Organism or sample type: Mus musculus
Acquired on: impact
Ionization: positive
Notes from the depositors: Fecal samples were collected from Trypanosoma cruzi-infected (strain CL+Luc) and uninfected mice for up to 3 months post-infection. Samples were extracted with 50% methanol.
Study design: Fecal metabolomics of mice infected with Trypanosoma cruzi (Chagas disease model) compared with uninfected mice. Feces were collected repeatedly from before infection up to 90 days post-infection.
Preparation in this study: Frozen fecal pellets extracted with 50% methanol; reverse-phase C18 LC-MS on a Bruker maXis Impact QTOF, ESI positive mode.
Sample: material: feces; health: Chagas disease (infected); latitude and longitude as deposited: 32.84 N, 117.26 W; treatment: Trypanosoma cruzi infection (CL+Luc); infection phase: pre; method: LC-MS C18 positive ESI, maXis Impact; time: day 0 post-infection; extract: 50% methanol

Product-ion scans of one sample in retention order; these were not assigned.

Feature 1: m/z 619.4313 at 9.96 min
strong (>30%): 108.091 115.079 117.094 157.126 175.133 389.251 447.294 477.987 505.336 540.009 563.385 616.651 616.898 617.411

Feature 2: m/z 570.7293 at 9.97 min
strong (>30%): 108.091 282.281 283.285 300.289 312.317 389.247 447.291 505.336 563.375

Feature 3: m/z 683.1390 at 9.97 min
strong (>30%): 99.086 108.090 117.096 157.125 175.136 371.240 679.451 679.692 679.951 680.455 680.960
medium (5-30%): 389.249 668.181 680.707

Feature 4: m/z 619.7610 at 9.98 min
strong (>30%): 619.752
weak (<5%): 87.048 117.095 175.137 313.202 331.215 389.251 447.295 477.986 505.339 540.009 558.016 616.404 616.653

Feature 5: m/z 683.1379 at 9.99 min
strong (>30%): 115.080 117.094 157.127 175.136 233.181 389.253 447.290 505.331 668.189 679.446 679.693 679.947 680.454 680.721

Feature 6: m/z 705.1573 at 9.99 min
strong (>30%): 115.081 117.095 389.247 447.283 563.378 621.409 682.794 683.125 683.459 701.784 702.125 702.462 702.790 703.125

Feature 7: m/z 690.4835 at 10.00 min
strong (>30%): 89.064 117.094 157.125 175.137 177.116 634.093 634.427 668.120 668.438 679.452 687.452 687.788 688.113 688.454

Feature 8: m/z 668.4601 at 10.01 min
strong (>30%): 668.450
weak (<5%): 108.091 115.079 117.095 137.112 157.127 175.137 233.178 284.818 424.274 433.283 435.261 447.298 563.379

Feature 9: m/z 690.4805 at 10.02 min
strong (>30%): 117.095 175.138 367.221 389.255 438.290 447.294 454.286 483.306 668.118 687.091 687.447 688.118 688.458 688.792

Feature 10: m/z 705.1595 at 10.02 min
strong (>30%): 389.245 505.331 682.793 683.128 683.456 701.788 702.123 702.798
medium (5-30%): 117.096 175.136 349.186 563.368 621.416 683.799

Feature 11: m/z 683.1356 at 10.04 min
strong (>30%): 683.127
weak (<5%): 99.086 115.081 117.096 175.136 389.255 409.267 447.293 490.311 505.335 563.375 621.424 679.456 680.468

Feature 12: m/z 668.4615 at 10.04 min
strong (>30%): 668.452
weak (<5%): 87.048 99.085 108.091 115.080 117.095 133.089 157.126 175.137 284.818 389.250 447.295 505.334 621.415

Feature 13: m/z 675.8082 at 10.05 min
strong (>30%): 673.956 674.208
medium (5-30%): 117.096 389.254 409.273 432.271 438.287 447.292 461.294 490.314 505.337 563.372 673.452 673.712

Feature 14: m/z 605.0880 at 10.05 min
strong (>30%): 108.091 117.097 331.214 375.236 389.254 433.278 447.294 505.337 563.386 603.421
medium (5-30%): 87.049 99.086 175.136 233.177

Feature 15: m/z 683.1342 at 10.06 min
strong (>30%): 683.127
weak (<5%): 117.095 133.091 175.137 380.247 389.247 432.270 447.292 467.311 505.338 519.333 621.411 679.448 680.976

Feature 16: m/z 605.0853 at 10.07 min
strong (>30%): 605.077
weak (<5%): 115.079 117.095 175.138 313.197 380.253 389.252 433.278 447.295 448.294 460.304 505.338 603.348 603.418

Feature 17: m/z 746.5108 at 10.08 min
strong (>30%): 746.500
weak (<5%): 99.085 115.080 117.096 157.126 175.136 447.296 563.378 692.458 743.251 743.494 743.751 744.001 744.257

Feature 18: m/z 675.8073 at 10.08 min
strong (>30%): 673.955 674.207
medium (5-30%): 117.095 157.125 175.137 389.255 432.271 447.296 461.288 505.337 519.335 672.774 673.451 673.707

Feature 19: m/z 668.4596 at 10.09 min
strong (>30%): 668.452
weak (<5%): 115.079 117.096 157.126 175.135 380.250 389.254 409.271 410.262 447.292 497.325 505.335 563.377 621.418

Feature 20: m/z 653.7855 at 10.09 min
strong (>30%): 653.776
weak (<5%): 99.085 115.080 117.095 133.091 157.125 175.136 389.252 405.248 447.295 505.334 563.376 651.940 652.194

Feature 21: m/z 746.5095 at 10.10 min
strong (>30%): 746.502
medium (5-30%): 175.137
weak (<5%): 108.090 115.081 117.095 157.126 233.178 447.293 679.464 704.711 737.505 743.497 743.748 744.002

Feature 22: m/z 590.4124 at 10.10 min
strong (>30%): 587.553 588.562
medium (5-30%): 87.048 115.082 117.095 137.111 166.130 175.134 389.251 447.294 505.331 587.389 588.407 588.902

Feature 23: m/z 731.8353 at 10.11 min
strong (>30%): 731.826
weak (<5%): 87.049 99.085 117.094 133.091 157.127 175.136 177.114 367.220 607.401 677.446 677.781 683.125 728.467

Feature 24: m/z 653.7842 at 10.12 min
strong (>30%): 653.775
weak (<5%): 108.091 117.095 175.136 233.180 371.241 389.253 446.286 447.294 505.335 563.374 621.422 651.946 652.191

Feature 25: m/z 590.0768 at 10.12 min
strong (>30%): 117.095 175.134 447.296 505.333 587.379 587.551 588.552
medium (5-30%): 115.079 389.259 438.285 448.290 549.365 563.375 588.399

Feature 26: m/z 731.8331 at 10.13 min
strong (>30%): 731.825
weak (<5%): 87.050 115.079 117.094 157.126 175.136 410.254 417.267 505.337 563.364 621.409 677.782 693.710 716.819

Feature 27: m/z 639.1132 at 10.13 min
strong (>30%): 108.091 117.095 157.126 175.138 389.253 447.294 505.336 635.667 635.930 636.930 637.186 637.435
medium (5-30%): 99.085 621.420

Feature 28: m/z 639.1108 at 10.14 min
strong (>30%): 99.084 108.090 117.096 157.125 175.136 389.251 447.293 505.335 563.375 635.412 635.668 636.936 637.188 637.432

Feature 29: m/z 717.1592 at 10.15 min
strong (>30%): 717.149
weak (<5%): 87.050 99.085 115.079 117.095 133.089 157.126 175.136 417.263 482.315 504.825 668.446 674.455 715.478

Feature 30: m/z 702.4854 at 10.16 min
strong (>30%): 99.086 108.091 115.080 117.096 157.126 175.136 698.986 699.471 699.723 699.972 700.228 700.465 700.694 700.958

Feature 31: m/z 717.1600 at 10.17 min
strong (>30%): 717.149
weak (<5%): 87.049 89.064 99.085 108.092 117.095 157.127 175.135 186.128 389.244 447.290 475.309 512.325 563.380

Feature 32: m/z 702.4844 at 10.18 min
strong (>30%): 108.091 117.094 175.136 698.991 699.474 699.722 699.973 700.223 700.472 700.957
medium (5-30%): 157.128 233.179 505.334 700.701

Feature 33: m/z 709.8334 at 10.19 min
strong (>30%): 133.090 233.180 389.254 409.272 447.294 483.308 512.329 653.440 653.776 654.111 687.470 707.136 707.470 707.806

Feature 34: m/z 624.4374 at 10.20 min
strong (>30%): 622.027
medium (5-30%): 87.050 108.090 117.095 157.126 477.995 540.007 621.421
weak (<5%): 175.137 389.257 447.290 505.338 558.017 622.427

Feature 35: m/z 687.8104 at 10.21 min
strong (>30%): 117.095 684.722 684.963 685.214 685.461 685.718
medium (5-30%): 99.085 108.090 157.127 175.137 671.692 684.464 685.953 686.224

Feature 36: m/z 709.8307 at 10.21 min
strong (>30%): 117.096 133.089 175.136 425.264 447.296 454.285 505.337 563.381 653.447 653.775 687.466 687.800 688.135 707.466

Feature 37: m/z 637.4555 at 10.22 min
strong (>30%): 117.096 447.295 563.380 634.425 634.916 635.169 635.419
medium (5-30%): 175.136 361.221 389.248 438.298 477.309 505.334 635.668

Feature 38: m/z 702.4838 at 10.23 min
strong (>30%): 702.474
weak (<5%): 99.085 115.080 117.096 157.125 447.295 505.336 563.379 679.461 699.473 699.723 699.975 700.226 700.468

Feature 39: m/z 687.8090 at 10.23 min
strong (>30%): 687.799
medium (5-30%): 684.966
weak (<5%): 87.049 115.080 117.095 175.136 447.297 679.457 684.468 684.716 685.211 685.464 685.715 685.962

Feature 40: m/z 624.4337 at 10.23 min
strong (>30%): 624.426
medium (5-30%): 622.031
weak (<5%): 117.095 157.125 175.136 313.200 375.241 389.253 433.273 447.296 505.337 540.006 558.017 621.424

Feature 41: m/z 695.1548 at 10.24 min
strong (>30%): 117.095 157.124 175.138 389.253 409.269 447.296 461.295 490.316 505.334 519.336 638.765 639.105 692.793 693.456

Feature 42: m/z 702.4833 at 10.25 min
strong (>30%): 702.476
weak (<5%): 117.096 157.126 447.297 490.320 505.333 563.378 621.416 698.986 699.474 699.723 699.976 700.226 700.476

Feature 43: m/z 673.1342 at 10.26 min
strong (>30%): 673.124
medium (5-30%): 671.440
weak (<5%): 89.065 99.085 117.096 133.092 175.138 233.179 388.245 389.251 419.263 447.297 505.334 549.367

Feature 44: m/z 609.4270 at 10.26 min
strong (>30%): 87.049 99.085 108.091 115.079 117.096 137.111 157.128 175.137 233.177 313.203 389.253 447.291 505.337 563.383

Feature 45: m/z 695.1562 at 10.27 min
strong (>30%): 117.096 157.109 175.136 389.256 432.273 447.293 461.290 490.316 519.336 548.360 672.791 673.120 673.459 693.458

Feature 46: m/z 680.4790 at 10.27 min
strong (>30%): 117.096 175.138 381.243 389.254 410.259 439.282 447.295 468.307 497.328 505.336 677.448 678.124 678.449 678.692

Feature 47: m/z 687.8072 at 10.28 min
strong (>30%): 687.801
weak (<5%): 99.086 117.095 175.136 389.252 409.267 447.295 505.342 563.380 621.422 684.722 684.968 685.209 685.464

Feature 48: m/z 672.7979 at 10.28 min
strong (>30%): 672.790
weak (<5%): 108.090 117.095 157.127 175.138 233.180 388.245 389.254 405.252 438.291 447.297 475.305 505.340 621.417

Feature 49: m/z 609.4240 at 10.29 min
strong (>30%): 609.416
weak (<5%): 87.049 99.085 108.091 115.081 117.095 157.126 175.138 389.258 447.296 467.313 505.334 563.379 606.403

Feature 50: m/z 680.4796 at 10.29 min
strong (>30%): 117.096 380.247 389.254 391.235 410.260 439.281 447.293 467.311 468.305 555.367 624.422 677.446 678.120 678.448

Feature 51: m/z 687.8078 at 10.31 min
strong (>30%): 687.799
weak (<5%): 117.097 389.251 438.292 447.298 505.337 563.379 621.418 679.461 684.713 684.964 685.219 685.462 686.199

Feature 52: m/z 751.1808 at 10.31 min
strong (>30%): 751.173
weak (<5%): 99.086 115.080 117.095 133.089 157.128 175.137 424.270 447.289 707.951 708.215 710.731 736.497 749.499

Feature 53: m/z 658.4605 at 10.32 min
strong (>30%): 87.050 99.086 108.091 115.079 117.095 157.128 175.136 389.254 447.292 505.337 621.419 656.430 656.679 656.928

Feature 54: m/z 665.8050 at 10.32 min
strong (>30%): 662.949 663.200 663.449 663.699
medium (5-30%): 117.096 175.137 389.253 405.248 409.269 446.288 447.294 505.335 662.705 663.954

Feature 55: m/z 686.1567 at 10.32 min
strong (>30%): 682.454 682.790 683.123 683.462
medium (5-30%): 117.096 389.255 438.293 447.296 505.333 621.418 679.461 682.698 682.942 684.464

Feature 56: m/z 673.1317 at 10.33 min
strong (>30%): 673.122
weak (<5%): 117.095 175.138 380.244 388.248 389.252 409.269 446.285 447.295 467.309 475.309 505.334 533.350 671.439

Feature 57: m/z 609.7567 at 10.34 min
strong (>30%): 609.749
weak (<5%): 117.095 313.202 331.209 389.253 409.269 447.295 467.310 505.338 563.375

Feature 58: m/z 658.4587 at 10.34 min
strong (>30%): 87.050 117.095 157.126 175.136 233.179 313.203 389.253 419.264 447.293 453.296 467.306 505.336 563.378 621.420

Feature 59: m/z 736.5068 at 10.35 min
strong (>30%): 736.496
weak (<5%): 87.049 99.084 115.080 117.095 175.137 447.291 697.203 697.462 721.485 732.740 732.996 733.251 733.488

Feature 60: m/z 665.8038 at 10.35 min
strong (>30%): 662.948 663.199 663.450 663.700 663.946
medium (5-30%): 117.095 347.206 389.252 417.267 438.286 446.288 447.296 475.310 662.698

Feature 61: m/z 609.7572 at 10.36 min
strong (>30%): 609.750
weak (<5%): 313.204 389.254 409.271 438.286 447.294 467.311 505.338 563.373

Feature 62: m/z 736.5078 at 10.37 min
strong (>30%): 736.498
weak (<5%): 89.065 99.085 117.095 389.252 396.241 697.211 697.465 721.490 732.747 732.989 733.242 733.492 734.503

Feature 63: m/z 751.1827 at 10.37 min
strong (>30%): 751.173
weak (<5%): 99.084 175.137 389.253 447.288 505.328 534.343 563.369 679.459 710.482 710.725 721.830 736.493 747.508

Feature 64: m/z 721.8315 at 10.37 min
strong (>30%): 721.822
weak (<5%): 99.087 175.137 419.265 439.279 447.289 482.314 702.476 709.475 718.840 718.977 719.228 719.480 719.720

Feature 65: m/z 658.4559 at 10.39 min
strong (>30%): 658.448
weak (<5%): 117.095 175.139 380.249 389.254 409.267 419.264 438.290 447.296 453.298 482.316 489.325 505.339 563.382

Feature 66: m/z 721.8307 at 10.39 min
strong (>30%): 721.822
weak (<5%): 115.079 117.095 157.127 389.256 403.255 410.262 417.268 447.295 461.287 490.316 621.424 719.225 719.474

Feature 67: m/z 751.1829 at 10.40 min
strong (>30%): 751.173
weak (<5%): 157.127 175.137 389.238 447.291 505.329 710.486 710.724 721.497 721.811 722.159 736.159 736.497 747.498

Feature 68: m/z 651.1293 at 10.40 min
strong (>30%): 175.137 380.249 409.271 424.276 453.296 482.316 649.428
medium (5-30%): 117.096 389.251 395.255 419.265 424.775 477.304 648.438

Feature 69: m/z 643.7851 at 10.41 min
strong (>30%): 640.937 641.188 641.435 641.687
medium (5-30%): 99.086 117.095 137.113 175.139 375.236 389.252 431.283 447.298 505.337 641.931

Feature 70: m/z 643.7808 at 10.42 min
strong (>30%): 643.774
medium (5-30%): 640.938 641.187 641.437
weak (<5%): 99.086 117.097 233.175 389.253 447.297 505.340 563.379 621.418 641.687 641.936

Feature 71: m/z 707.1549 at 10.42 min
strong (>30%): 707.147
weak (<5%): 117.096 157.126 175.140 233.176 380.246 424.277 447.297 563.380 651.438 658.113 704.208 704.460 705.495

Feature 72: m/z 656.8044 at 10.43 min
strong (>30%): 117.096 157.128 447.295 621.418 653.181 653.442 653.694 653.777
medium (5-30%): 380.252 389.250 409.272 424.775 505.334 654.443

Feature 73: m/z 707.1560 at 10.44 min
strong (>30%): 707.149
weak (<5%): 117.097 175.136 233.179 389.254 438.291 446.289 447.299 453.300 468.305 563.379 679.462 704.143 705.501

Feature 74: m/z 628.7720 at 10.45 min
strong (>30%): 628.765
weak (<5%): 87.049 108.091 115.080 117.096 157.129 175.138 313.205 389.258 438.290 447.297 505.339 563.380 621.416

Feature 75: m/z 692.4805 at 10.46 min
strong (>30%): 692.473
medium (5-30%): 688.969
weak (<5%): 87.048 99.087 117.095 405.253 477.303 675.197 675.453 688.716 689.218 689.461 689.722 690.473

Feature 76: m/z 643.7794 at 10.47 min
strong (>30%): 643.773
weak (<5%): 117.096 373.243 409.272 433.278 447.295 489.327 621.418 640.935 641.186 641.437 641.689 641.933 642.179

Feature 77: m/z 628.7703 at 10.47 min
strong (>30%): 628.763
weak (<5%): 99.085 115.080 117.095 175.136 233.178 389.254 409.271 438.289 447.294 467.308 505.334 563.381 621.421

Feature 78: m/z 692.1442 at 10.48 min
strong (>30%): 692.136
medium (5-30%): 688.719 688.969 689.217
weak (<5%): 87.049 115.080 117.095 389.259 447.290 563.377 621.418 688.464 689.473 689.720

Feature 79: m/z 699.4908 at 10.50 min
strong (>30%): 117.096 380.250 389.255 439.281 447.294 468.302 497.327 643.440 643.772 677.465 677.802 696.961 697.210 697.454

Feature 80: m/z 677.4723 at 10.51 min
strong (>30%): 674.945 675.195 675.447 675.696
medium (5-30%): 117.095 175.137 409.270 447.295 664.441 673.961 674.211 674.459 674.706 675.946

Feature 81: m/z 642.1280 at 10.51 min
strong (>30%): 117.096 389.257 402.259 433.280 447.297 460.306 505.337 549.359 563.380 607.408 621.419 638.671 638.922 639.439

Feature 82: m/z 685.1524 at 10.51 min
strong (>30%): 117.095 388.247 389.249 405.250 409.268 417.270 446.287 447.297 463.291 467.313 475.306 504.329 505.332 683.475

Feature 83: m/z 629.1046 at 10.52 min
strong (>30%): 629.098
weak (<5%): 117.096 175.138 380.249 389.255 409.270 438.291 438.791 447.296 467.311 505.333 525.352 563.383 621.420

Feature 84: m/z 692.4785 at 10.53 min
strong (>30%): 692.472
weak (<5%): 388.247 389.252 409.271 417.268 447.293 505.338 562.374 563.380 621.417 688.971 689.223 689.465 689.718

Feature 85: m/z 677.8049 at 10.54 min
strong (>30%): 677.797
medium (5-30%): 675.448
weak (<5%): 117.096 389.250 438.291 447.291 453.292 482.315 505.339 563.380 674.946 675.195 675.699 675.949

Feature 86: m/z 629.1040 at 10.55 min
strong (>30%): 629.097
weak (<5%): 117.095 389.255 409.269 438.291 447.295 467.307 505.333 563.381 621.422

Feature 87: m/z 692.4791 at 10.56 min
strong (>30%): 692.470
weak (<5%): 388.245 389.253 409.266 447.297 505.333 533.354 621.419 688.714 688.970 689.217 689.461 689.709 689.960

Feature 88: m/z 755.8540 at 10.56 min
strong (>30%): 755.845
weak (<5%): 99.083 117.096 157.126 175.136 468.297 707.154 711.473 711.714 711.973 712.719 736.479 752.505 753.493

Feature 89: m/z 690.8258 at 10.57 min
strong (>30%): 687.459 687.793 688.462 688.716 688.967 689.218
medium (5-30%): 117.094 389.253 446.287 447.295 505.335 621.414 687.124 688.135

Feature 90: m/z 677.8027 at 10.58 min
strong (>30%): 677.796
weak (<5%): 117.096 389.253 419.262 438.289 447.296 453.298 482.315 505.339 621.418 674.943 675.195 675.450 675.695

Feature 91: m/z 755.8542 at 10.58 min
strong (>30%): 755.845
weak (<5%): 117.094 447.295 454.291 483.311 490.311 519.334 563.374 677.461 677.800 678.129 711.467 711.966 740.839
